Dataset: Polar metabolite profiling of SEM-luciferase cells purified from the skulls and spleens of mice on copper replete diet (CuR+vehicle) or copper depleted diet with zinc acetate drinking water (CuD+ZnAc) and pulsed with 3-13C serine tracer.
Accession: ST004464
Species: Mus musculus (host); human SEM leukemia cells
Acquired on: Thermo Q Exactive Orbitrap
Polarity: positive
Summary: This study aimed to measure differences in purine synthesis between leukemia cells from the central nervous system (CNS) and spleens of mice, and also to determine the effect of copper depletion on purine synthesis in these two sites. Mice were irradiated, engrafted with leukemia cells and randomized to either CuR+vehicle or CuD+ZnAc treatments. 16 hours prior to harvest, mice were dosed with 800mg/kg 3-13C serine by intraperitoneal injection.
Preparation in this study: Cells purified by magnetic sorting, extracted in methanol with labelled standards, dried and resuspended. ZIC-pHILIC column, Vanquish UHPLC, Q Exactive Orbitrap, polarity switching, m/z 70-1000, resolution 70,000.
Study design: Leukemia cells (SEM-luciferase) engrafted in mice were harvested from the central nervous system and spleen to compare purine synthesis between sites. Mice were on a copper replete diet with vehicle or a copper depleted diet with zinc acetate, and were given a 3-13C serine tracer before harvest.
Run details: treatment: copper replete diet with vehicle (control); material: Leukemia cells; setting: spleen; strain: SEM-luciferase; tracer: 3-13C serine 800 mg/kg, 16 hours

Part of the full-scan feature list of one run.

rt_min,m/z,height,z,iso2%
11.61,140.120,5.3e4,-,-
11.63,249.066,1.5e5,-,-
11.67,123.091,6.4e4,-,-
11.67,149.059,5.4e4,-,-
11.69,317.037,4.1e5,1,-
11.69,261.986,8.7e4,-,-
11.69,333.286,7.4e4,-,-
11.69,309.215,7.2e4,-,-
11.69,164.070,6.3e4,-,-
11.69,163.147,6.1e4,-,-
11.69,419.091,5.6e4,-,-
11.70,357.026,4.1e5,-,-
11.70,389.013,2.4e5,-,-
11.70,477.339,9.1e4,-,-
11.70,335.047,8.9e4,-,-
11.70,213.214,8.7e4,-,-
11.70,222.146,8.5e4,-,-
11.70,379.006,8.1e4,-,-
11.70,380.099,7.7e4,-,-
11.70,226.068,7.2e4,-,-
11.70,356.263,7.0e4,-,-
11.70,352.071,7.0e4,-,-
11.70,305.039,6.8e4,-,-
11.70,143.081,6.8e4,-,-
11.70,124.075,6.5e4,-,-
11.72,384.058,5.5e5,1,-
11.72,269.021,1.1e5,-,-
11.72,297.045,9.8e4,-,-
11.72,118.081,9.4e4,-,-
11.72,136.075,8.3e4,-,-
11.72,236.124,5.5e4,-,-
11.74,506.911,3.0e5,1,-
11.74,465.985,1.1e5,-,-
11.74,236.994,1.0e5,-,-
11.74,356.066,7.5e4,-,-
11.74,129.065,7.3e4,-,-
11.74,240.191,7.3e4,-,-
11.74,149.117,6.5e4,-,-
11.74,446.359,5.9e4,-,-
11.76,528.908,2.7e5,-,-
